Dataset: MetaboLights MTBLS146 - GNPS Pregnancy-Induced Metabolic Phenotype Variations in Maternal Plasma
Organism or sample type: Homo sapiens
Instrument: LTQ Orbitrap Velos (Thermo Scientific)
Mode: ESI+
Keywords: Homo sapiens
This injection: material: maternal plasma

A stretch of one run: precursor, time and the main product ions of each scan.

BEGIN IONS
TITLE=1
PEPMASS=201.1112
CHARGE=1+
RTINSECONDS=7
129.0274 100
183.0689 96
111.0609 28
168.9933 14
147.0573 7
173.0593 5
101.1150 4
165.1125 3
157.0182 2
END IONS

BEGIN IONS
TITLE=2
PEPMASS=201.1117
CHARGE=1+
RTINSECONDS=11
183.1257 100
129.0827 99
111.1205 30
169.0429 17
147.0853 6
173.1418 4
101.1317 4
157.0258 3
155.0461 3
165.0281 3
END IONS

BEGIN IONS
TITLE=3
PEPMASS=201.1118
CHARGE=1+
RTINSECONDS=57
183.1039 100
129.1008 96
111.1057 27
169.0269 15
147.0577 6
173.0884 4
155.0032 4
157.0222 3
165.1836 2
END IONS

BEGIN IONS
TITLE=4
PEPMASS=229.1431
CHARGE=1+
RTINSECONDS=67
211.1676 100
147.0755 42
129.1032 37
193.1328 12
111.0999 6
141.1082 4
197.1065 3
201.0935 2
END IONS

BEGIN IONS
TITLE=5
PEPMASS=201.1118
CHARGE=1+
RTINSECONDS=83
183.0908 100
129.0634 92
111.0999 31
168.9780 12
147.0950 8
101.1110 4
155.0505 3
173.1971 3
156.9953 3
153.1367 3
165.0718 2
END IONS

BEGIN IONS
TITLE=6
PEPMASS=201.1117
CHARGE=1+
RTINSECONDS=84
129.0833 100
183.1304 100
111.1079 30
169.0344 13
147.0846 9
101.1026 4
155.0578 3
157.0067 3
173.0835 3
END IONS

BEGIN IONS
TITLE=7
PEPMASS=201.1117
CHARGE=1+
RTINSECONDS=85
129.1138 100
183.1080 99
111.1104 27
169.0404 10
147.1312 7
101.1099 5
165.1669 3
155.0963 3
153.1203 3
173.0725 2
END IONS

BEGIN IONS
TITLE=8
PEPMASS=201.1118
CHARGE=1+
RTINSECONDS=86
129.0794 100
183.1118 98
111.0849 32
168.9965 11
147.1016 8
101.1076 5
155.0623 4
173.0723 3
165.1126 3
153.1522 2
END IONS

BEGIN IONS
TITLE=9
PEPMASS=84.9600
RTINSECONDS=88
57.0805 100
67.0308 41
59.0154 10
55.1102 7
56.1673 4
80.2699 2
END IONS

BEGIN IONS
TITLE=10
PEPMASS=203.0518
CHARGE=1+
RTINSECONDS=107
143.0303 100
185.0833 17
83.0702 15
113.0250 10
81.0421 9
159.1151 5
135.0994 3
172.0811 2
END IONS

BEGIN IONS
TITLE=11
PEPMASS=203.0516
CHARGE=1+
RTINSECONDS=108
143.0438 100
185.0555 19
83.0551 11
129.1683 8
81.0462 7
175.1833 5
158.9602 4
135.0755 4
END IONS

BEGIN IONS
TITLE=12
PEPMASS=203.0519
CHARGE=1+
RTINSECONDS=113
143.1356 100
185.1011 47
134.0990 8
159.9546 5
135.0793 5
END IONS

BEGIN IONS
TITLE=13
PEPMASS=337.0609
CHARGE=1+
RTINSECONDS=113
203.1286 100
247.1223 94
204.0661 73
217.0828 64
279.1754 64
175.0786 23
233.1104 20
291.1408 14
221.1127 13
293.1547 10
132.0847 8
138.1115 8
275.1538 6
146.0905 4
END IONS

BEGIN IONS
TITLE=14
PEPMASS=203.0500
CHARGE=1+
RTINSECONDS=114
143.0277 100
185.0565 69
159.0936 13
157.0810 12
161.0858 5
116.1138 5
129.0927 4
145.0654 3
113.1425 2
175.1740 2
END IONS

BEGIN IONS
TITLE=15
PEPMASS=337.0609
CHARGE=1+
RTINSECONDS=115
203.1089 100
247.1056 94
204.0339 69
217.0840 65
279.1320 63
175.0551 21
233.0637 18
291.1194 14
293.1115 12
221.1039 11
138.0950 8
132.0632 8
275.1099 7
146.0464 5
END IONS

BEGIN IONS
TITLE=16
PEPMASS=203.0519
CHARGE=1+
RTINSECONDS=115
158.1818 100
172.0967 76
116.1212 57
142.9674 50
88.1005 33
185.1234 16
82.9885 7
159.0981 4
113.0854 4
70.0875 3
157.0721 3
145.1878 3
188.0471 2
175.1516 2
END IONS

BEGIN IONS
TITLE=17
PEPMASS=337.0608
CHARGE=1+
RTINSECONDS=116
203.0945 100
247.1268 94
204.0401 75
217.0680 66
279.1309 60
175.0690 23
233.0863 20
291.1280 16
293.1725 12
221.0800 12
132.0505 8
138.1061 8
275.1472 7
178.0392 4
END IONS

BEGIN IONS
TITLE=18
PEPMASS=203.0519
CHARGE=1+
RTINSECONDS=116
172.0839 100
158.1328 88
116.0572 64
115.1560 35
133.1318 31
143.0168 29
185.0143 13
83.0504 5
132.0931 4
70.1001 4
160.0469 4
159.0770 4
186.0432 3
97.8678 2
END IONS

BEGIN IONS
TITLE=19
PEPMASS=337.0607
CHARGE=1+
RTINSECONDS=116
203.0962 100
247.0977 85
204.0061 66
217.0852 63
279.1024 58
175.0525 22
233.0839 19
291.0925 13
293.1871 11
221.0376 10
132.0350 8
138.1164 6
275.1990 6
178.0353 5
END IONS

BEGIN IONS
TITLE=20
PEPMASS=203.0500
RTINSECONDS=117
172.1135 100
158.1886 72
133.1744 44
88.1197 37
143.1294 16
185.1494 14
70.0537 8
141.1618 4
186.1544 3
175.1362 3
159.1736 3
144.0954 2
END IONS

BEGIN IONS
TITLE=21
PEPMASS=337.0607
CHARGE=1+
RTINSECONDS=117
203.1063 100
247.1351 93
204.0550 71
217.0795 63
279.1533 62
175.0900 23
233.1106 19
291.1501 15
221.1139 12
293.1794 11
132.0678 8
138.1197 7
275.1536 6
146.0813 5
END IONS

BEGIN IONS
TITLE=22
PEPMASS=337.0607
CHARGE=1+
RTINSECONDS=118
203.0921 100
247.0977 92
204.0275 68
279.1227 60
217.0714 60
175.0604 22
233.0558 17
291.1023 13
293.1044 11
221.0798 10
132.0393 7
138.0709 6
275.1248 6
146.0536 4
END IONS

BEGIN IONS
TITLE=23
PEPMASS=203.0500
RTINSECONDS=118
172.0593 100
158.1008 67
116.1179 45
133.0712 38
185.1844 31
115.1185 24
100.0752 22
143.0198 20
125.1547 13
126.1175 12
186.0766 10
159.0873 5
114.0223 4
146.1342 3
END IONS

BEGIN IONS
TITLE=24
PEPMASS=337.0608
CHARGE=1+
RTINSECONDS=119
203.0966 100
247.0865 96
204.0372 72
217.0829 70
279.1329 67
175.0995 24
233.1074 20
291.1210 15
221.1021 13
293.1411 12
138.1756 9
132.0350 8
275.1313 7
146.0523 5
END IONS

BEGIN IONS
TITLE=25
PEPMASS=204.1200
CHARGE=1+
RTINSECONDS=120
85.0514 100
145.0539 82
60.0694 15
144.1259 4
END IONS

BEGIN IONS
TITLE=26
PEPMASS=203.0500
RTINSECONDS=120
172.2045 100
158.1447 95
185.0776 74
116.1057 71
133.1207 54
143.0382 39
125.1533 20
70.0839 15
186.1949 9
144.0924 7
175.0996 5
140.1351 3
157.1346 3
166.0261 3
END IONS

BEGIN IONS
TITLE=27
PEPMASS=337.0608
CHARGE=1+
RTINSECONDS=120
203.0704 100
247.0979 92
204.0046 75
217.0444 66
279.0843 63
175.0497 22
233.0842 18
291.0817 13
221.0637 13
293.1152 12
132.0473 7
138.1708 7
275.1137 6
248.0835 5
END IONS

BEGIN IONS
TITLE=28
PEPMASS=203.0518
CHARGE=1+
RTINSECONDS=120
172.1118 100
158.0871 61
143.0023 61
185.1048 50
116.1555 50
133.0624 41
125.1309 28
115.1162 27
126.1538 9
83.1190 6
112.1497 5
130.1693 5
146.0827 4
186.0601 3
END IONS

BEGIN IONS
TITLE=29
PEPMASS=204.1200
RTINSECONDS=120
85.1073 100
145.0932 91
60.0928 16
144.1141 6
END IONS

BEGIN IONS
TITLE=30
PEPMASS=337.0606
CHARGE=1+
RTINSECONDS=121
203.0755 100
247.0849 92
204.0135 75
217.0645 64
279.0849 61
175.0249 24
233.0470 19
291.0841 14
221.0637 13
293.1309 12
132.0134 9
138.0555 7
275.0721 7
146.0971 4
END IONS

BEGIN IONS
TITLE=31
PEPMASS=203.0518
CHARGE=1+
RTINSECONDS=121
158.1529 100
143.0804 88
172.1411 82
185.1558 56
133.1699 23
126.1432 18
167.0851 11
171.0420 7
188.1736 7
186.1440 6
175.0689 6
116.9968 5
157.1145 4
172.9643 3
END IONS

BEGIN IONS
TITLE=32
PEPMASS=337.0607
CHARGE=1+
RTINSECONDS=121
203.0923 100
247.1333 95
204.0370 74
279.1287 69
217.0810 68
175.0901 26
233.0982 22
291.1069 12
221.0887 12
293.1688 11
132.0596 9
138.0992 7
275.1520 7
178.0289 4
END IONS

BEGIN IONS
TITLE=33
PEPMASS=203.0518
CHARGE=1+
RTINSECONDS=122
172.1707 100
158.1774 94
143.0571 65
185.2126 39
175.1250 26
133.0519 22
113.1019 18
162.1336 7
83.1170 7
160.1930 6
146.0055 5
159.1418 5
186.1868 4
80.9808 3
END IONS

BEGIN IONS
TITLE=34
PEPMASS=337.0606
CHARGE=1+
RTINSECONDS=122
203.0851 100
247.1189 93
204.0346 72
279.1315 64
217.0859 64
175.0684 25
233.1041 22
291.1217 14
293.1721 12
221.0989 11
132.0337 8
138.0975 8
275.1343 7
146.0529 5
END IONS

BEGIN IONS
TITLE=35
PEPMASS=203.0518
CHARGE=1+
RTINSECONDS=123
143.1524 100
158.1151 67
172.0511 66
116.1328 54
133.1232 34
100.1333 31
185.0858 26
186.1234 17
115.1177 16
125.0960 11
159.1635 7
83.0522 6
175.1149 5
172.9764 4
END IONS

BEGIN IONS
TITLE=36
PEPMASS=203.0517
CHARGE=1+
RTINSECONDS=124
143.0479 100
172.1999 96
185.1170 62
158.1701 48
115.0998 22
126.1304 20
159.1588 19
113.1200 12
170.9699 10
186.0752 9
70.0810 5
114.1005 5
188.2088 4
147.1689 3
END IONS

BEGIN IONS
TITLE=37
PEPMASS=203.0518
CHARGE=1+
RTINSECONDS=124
172.1434 100
143.1486 83
185.0917 70
116.0619 36
158.2009 28
113.0811 20
125.1687 17
133.1386 11
186.2305 10
72.0311 6
82.9273 5
159.1454 4
131.9165 2
70.0823 2
END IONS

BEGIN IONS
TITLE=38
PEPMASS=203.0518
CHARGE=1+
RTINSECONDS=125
185.2031 100
172.0681 96
143.0869 82
116.0401 54
158.1993 48
126.1496 13
146.1496 4
186.1028 3
175.1927 3
188.0361 2
END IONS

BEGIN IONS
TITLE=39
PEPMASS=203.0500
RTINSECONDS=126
185.1408 100
158.1863 94
116.0827 77
143.0251 76
172.1422 60
88.1176 34
133.1078 21
113.0314 14
162.2102 10
131.0722 9
161.0798 8
175.1788 8
173.1658 8
70.0038 8
END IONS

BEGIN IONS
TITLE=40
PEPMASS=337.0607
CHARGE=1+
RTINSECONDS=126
203.1258 100
247.1210 93
204.0467 73
279.1367 65
217.0819 64
175.1044 23
233.1267 20
291.1232 12
293.1670 12
221.0866 12
132.0759 7
275.1699 7
138.1155 7
146.0508 4
END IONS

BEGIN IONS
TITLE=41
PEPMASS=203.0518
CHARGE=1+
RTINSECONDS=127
172.1656 100
143.0541 60
158.0779 55
185.1456 51
100.0992 35
133.0990 31
114.9467 14
113.0707 12
184.0896 8
132.0874 4
150.1764 4
175.2189 3
146.0855 3
130.0709 3
END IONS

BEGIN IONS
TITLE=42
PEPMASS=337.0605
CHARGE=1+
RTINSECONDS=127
203.0879 100
247.1006 92
204.0342 71
279.1630 64
217.0716 58
175.0775 21
233.1102 19
293.1609 12
221.0888 11
291.0954 11
132.0595 7
138.1048 7
275.1366 6
178.0644 4
END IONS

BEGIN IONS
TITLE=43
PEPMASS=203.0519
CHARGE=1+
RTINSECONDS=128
143.0803 100
172.1209 98
116.1486 87
185.0775 87
100.1346 80
158.1693 80
126.1496 25
160.1524 17
175.1455 15
157.1789 14
118.1474 10
113.0846 6
155.1065 5
105.1398 3
END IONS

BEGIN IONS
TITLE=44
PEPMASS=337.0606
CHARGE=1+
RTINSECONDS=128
203.1074 100
247.1097 90
204.0220 72
217.0749 66
279.1130 63
175.0847 24
233.0949 21
291.1282 14
293.1293 12
221.0988 12
138.0854 7
132.0275 7
275.1363 7
146.0688 5
END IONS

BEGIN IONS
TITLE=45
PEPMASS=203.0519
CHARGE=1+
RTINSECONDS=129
143.0892 100
185.1382 96
172.1492 68
100.1169 66
158.1918 52
133.1728 45
116.0927 35
115.1379 28
175.0518 19
173.0772 9
179.2068 8
161.1233 8
150.1694 8
159.1181 8
END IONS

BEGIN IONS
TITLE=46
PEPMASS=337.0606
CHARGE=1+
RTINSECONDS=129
203.0811 100
247.1105 87
204.0213 69
279.1341 63
217.1061 61
175.0845 23
233.0838 20
293.1290 11
291.1254 11
221.0971 11
132.0309 8
138.0864 7
275.1221 7
178.0166 4
END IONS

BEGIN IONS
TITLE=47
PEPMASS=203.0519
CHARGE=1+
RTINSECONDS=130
172.1373 100
158.1559 94
185.1520 87
143.1024 80
125.1488 56
175.1311 18
186.0116 13
146.0983 13
159.1195 11
114.1546 9
70.0737 7
127.9763 5
188.0968 5
160.1883 5
END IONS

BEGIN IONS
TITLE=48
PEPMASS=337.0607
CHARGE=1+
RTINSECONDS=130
203.1162 100
247.1159 93
204.0385 77
279.1537 69
217.0915 67
175.0704 23
233.0961 20
221.0929 12
293.1458 10
291.1299 9
132.0483 8
138.0840 8
275.1087 7
146.0898 4
END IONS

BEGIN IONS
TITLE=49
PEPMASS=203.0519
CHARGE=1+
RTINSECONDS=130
143.1251 100
185.1127 65
172.0781 52
175.0767 34
133.1756 33
116.1559 26
70.0422 17
115.1554 17
186.1399 15
159.0334 12
157.1765 8
113.0898 7
168.0226 2
146.1346 2
END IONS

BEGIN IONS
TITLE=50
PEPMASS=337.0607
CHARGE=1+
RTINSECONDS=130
203.1157 100
247.1189 91
204.0536 70
279.1659 63
217.1313 59
175.0966 22
233.1064 20
221.1125 11
293.1446 11
291.1415 9
138.1152 8
132.0602 8
275.1588 6
146.1086 4
END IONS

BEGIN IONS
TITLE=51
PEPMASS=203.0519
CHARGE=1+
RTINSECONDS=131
185.1364 100
172.1543 59
100.0944 57
143.0680 51
126.1008 29
115.0801 16
88.1079 13
186.1128 9
160.0667 7
159.2004 5
132.0961 5
146.1214 4
175.1700 4
71.9923 4
END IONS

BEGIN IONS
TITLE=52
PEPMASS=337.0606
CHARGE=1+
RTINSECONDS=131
203.1340 100
247.1243 91
204.0516 73
217.1297 64
279.1486 61
175.0967 25
233.1086 20
221.1042 12
293.1751 12
291.1337 10
132.0609 8
275.1329 7
138.1031 6
178.0870 5
END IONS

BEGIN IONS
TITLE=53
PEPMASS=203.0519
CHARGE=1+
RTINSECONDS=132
172.2125 100
185.1250 98
143.1230 84
100.0889 58
186.1035 26
125.1651 25
175.0188 23
133.1604 22
160.1368 7
146.1373 4
173.2011 4
188.0391 4
130.0025 4
60.0149 3
END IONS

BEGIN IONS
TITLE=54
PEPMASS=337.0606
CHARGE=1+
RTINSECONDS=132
203.1268 100
247.1590 89
204.0631 73
279.1774 66
217.1581 63
175.1167 25
233.1421 20
221.1447 13
293.1892 10
291.1761 10
138.1233 8
132.0840 8
275.1585 7
178.0996 5
END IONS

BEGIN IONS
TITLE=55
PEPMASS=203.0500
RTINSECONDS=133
185.1557 100
143.1121 65
172.1902 65
158.1496 57
175.1799 20
160.1703 16
114.0991 9
157.1363 7
186.1448 6
129.1635 5
132.0983 5
161.1286 4
71.0876 3
140.9873 3
END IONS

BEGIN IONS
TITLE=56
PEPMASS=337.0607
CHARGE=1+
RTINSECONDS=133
203.1429 100
247.1413 88
204.0574 69
217.1344 66
279.1591 61
175.1237 23
233.1272 19
293.1829 12
221.1385 11
291.1571 10
132.1057 8
138.1335 7
275.1704 7
178.0642 5
END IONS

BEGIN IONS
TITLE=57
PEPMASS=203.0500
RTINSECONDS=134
185.0996 100
100.1075 85
172.1721 84
158.1610 49
116.1261 38
143.0979 37
175.1767 25
160.0764 14
159.1564 13
118.0560 12
186.2186 9
130.1573 8
188.1769 6
131.0858 5
END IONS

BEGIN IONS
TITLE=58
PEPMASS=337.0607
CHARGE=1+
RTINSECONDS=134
203.0866 100
247.1346 94
204.0305 74
217.0901 66
279.1245 65
175.0913 25
233.1024 20
221.0998 13
293.1711 12
291.1405 10
132.0751 9
138.1167 7
275.1613 7
146.0577 5
END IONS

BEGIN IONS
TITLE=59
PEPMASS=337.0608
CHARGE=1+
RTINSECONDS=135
203.1099 100
247.1202 89
204.0505 69
279.1396 61
217.1040 61
175.0916 23
233.1169 19
293.1761 12
221.1044 11
291.1563 9
138.1042 8
132.0421 8
275.1104 6
146.0457 4
END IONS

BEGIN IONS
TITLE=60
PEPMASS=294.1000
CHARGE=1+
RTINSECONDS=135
160.0536 100
161.0423 68
132.0805 18
248.1456 10
133.0885 9
247.1678 6
END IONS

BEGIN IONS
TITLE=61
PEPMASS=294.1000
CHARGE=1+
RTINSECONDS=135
160.1359 100
161.0917 77
132.1325 18
248.1768 10
133.1200 9
247.1732 7
END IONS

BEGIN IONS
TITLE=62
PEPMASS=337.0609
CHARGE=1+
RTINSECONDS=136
203.0677 100
247.0723 91
204.0204 78
217.0724 66
279.1211 64
175.0594 24
233.0544 20
293.1056 12
221.0782 12
291.1095 12
132.0182 8
138.0695 7
275.0820 7
146.0588 5
END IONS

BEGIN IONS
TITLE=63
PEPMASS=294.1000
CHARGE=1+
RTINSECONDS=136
160.0847 100
161.0499 80
132.0928 19
248.1319 12
133.0805 10
247.1257 6
END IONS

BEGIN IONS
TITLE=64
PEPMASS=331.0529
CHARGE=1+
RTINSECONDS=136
287.1013 100
269.0966 28
225.1066 10
273.1725 7
198.0827 3
271.1147 3
255.2207 3
169.0446 2
END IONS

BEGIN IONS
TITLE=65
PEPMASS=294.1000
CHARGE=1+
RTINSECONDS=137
160.0815 100
161.0668 56
132.1307 18
248.1615 10
247.1785 8
133.1017 7
END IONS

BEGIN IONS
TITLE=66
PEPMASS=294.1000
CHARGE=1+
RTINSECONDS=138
160.1013 100
161.0762 75
132.1185 18
248.1468 14
133.1140 10
247.1383 7
END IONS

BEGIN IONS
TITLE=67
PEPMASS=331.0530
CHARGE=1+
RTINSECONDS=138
287.1242 100
269.1175 28
225.0897 12
313.3099 6
273.1587 4
253.0284 3
271.1261 3
END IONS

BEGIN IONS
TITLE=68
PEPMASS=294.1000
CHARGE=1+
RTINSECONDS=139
160.0925 100
161.0803 83
132.1193 18
248.1519 12
133.1075 9
247.1725 6
END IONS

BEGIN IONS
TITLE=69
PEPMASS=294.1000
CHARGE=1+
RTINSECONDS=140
160.0954 100
161.0935 72
132.1318 17
248.1676 12
133.1333 10
247.1379 6
END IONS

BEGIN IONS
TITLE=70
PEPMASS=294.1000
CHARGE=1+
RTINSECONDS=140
160.0720 100
161.0169 75
132.0858 17
248.0739 11
133.0746 9
247.1186 7
END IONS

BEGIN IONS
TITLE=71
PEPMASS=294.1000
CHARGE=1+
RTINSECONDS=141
160.0856 100
161.0607 76
132.0783 18
248.1584 12
133.0933 11
247.1555 5
END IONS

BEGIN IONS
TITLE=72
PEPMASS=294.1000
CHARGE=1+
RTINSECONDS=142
160.1001 100
161.0433 54
132.0903 19
248.1663 10
133.0725 8
247.1104 7
END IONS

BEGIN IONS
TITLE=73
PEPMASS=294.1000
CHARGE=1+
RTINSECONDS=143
160.0852 100
161.0747 59
132.0653 16
248.1856 8
247.1703 8
133.1069 7
END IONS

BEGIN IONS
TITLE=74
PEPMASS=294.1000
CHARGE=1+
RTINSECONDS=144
160.0818 100
161.0771 74
132.1015 18
248.1392 11
133.0742 10
247.1653 6
END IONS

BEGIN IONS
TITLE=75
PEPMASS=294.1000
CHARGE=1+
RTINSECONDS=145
160.0832 100
161.0589 53
132.0525 16
248.1296 9
133.0714 7
247.1655 6
END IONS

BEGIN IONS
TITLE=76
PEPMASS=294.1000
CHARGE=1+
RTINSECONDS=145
160.0542 100
161.0520 79
132.0852 20
248.1319 11
133.1022 10
247.0950 5
END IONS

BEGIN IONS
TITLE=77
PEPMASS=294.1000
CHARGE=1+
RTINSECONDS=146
160.0813 100
161.0629 71
132.1003 19
248.1500 10
133.1107 8
247.1456 6
END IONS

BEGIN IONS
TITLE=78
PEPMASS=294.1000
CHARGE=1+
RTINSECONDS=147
160.0754 100
161.0737 78
132.1052 18
248.1454 11
133.1173 9
247.1821 6
END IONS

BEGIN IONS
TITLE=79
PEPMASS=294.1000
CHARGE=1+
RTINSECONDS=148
160.1040 100
161.0898 75
132.1146 19
248.1762 11
133.1286 10
247.1584 6
END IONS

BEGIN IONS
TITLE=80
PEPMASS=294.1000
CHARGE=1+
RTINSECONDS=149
160.0643 100
161.0629 55
132.0837 17
248.1145 8
247.1281 8
133.1040 6
END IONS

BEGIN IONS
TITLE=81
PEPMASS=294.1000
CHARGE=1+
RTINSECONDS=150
160.0804 100
161.0660 79
132.1147 18
248.1492 11
133.0974 10
247.1569 6
END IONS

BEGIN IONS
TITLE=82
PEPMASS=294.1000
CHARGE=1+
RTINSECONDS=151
160.0740 100
161.0794 82
132.1148 19
248.1552 13
133.0806 9
247.1448 6
END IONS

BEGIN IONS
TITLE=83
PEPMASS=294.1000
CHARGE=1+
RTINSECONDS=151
160.0660 100
161.0922 67
132.0890 18
248.1559 8
133.1004 8
247.1428 6
END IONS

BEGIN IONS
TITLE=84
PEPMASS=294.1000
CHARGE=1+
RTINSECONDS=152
160.0807 100
161.0646 69
132.0936 18
248.1203 10
133.0950 9
247.1231 6
END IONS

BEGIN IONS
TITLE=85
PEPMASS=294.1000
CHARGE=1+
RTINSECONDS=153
160.0527 100
161.0321 74
132.0742 18
248.1066 11
133.0647 9
247.0903 7
END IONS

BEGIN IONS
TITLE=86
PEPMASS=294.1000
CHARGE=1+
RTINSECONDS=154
160.0626 100
161.0631 57
132.0992 20
248.1070 9
247.1003 8
133.0783 8
END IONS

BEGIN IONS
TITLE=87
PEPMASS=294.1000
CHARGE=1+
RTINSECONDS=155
160.0613 100
161.0484 59
132.0711 18
248.0829 9
247.0980 7
133.0768 6
END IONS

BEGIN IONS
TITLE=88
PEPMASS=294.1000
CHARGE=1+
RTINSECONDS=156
160.0709 100
161.0455 54
132.0767 17
248.1058 8
133.0964 7
247.1526 6
END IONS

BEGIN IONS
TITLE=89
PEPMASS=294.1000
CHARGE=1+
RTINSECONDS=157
160.0977 100
161.0550 80
132.0963 18
248.1395 11
133.1646 11
247.1618 8
END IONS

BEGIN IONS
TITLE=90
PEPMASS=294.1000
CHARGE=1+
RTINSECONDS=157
160.0890 100
161.0760 65
132.0806 20
248.1671 10
133.0912 9
247.1841 8
END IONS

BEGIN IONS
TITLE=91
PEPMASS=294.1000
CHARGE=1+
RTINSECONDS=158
160.0803 100
161.0488 68
132.0803 18
248.1032 10
133.0638 8
247.0950 6
END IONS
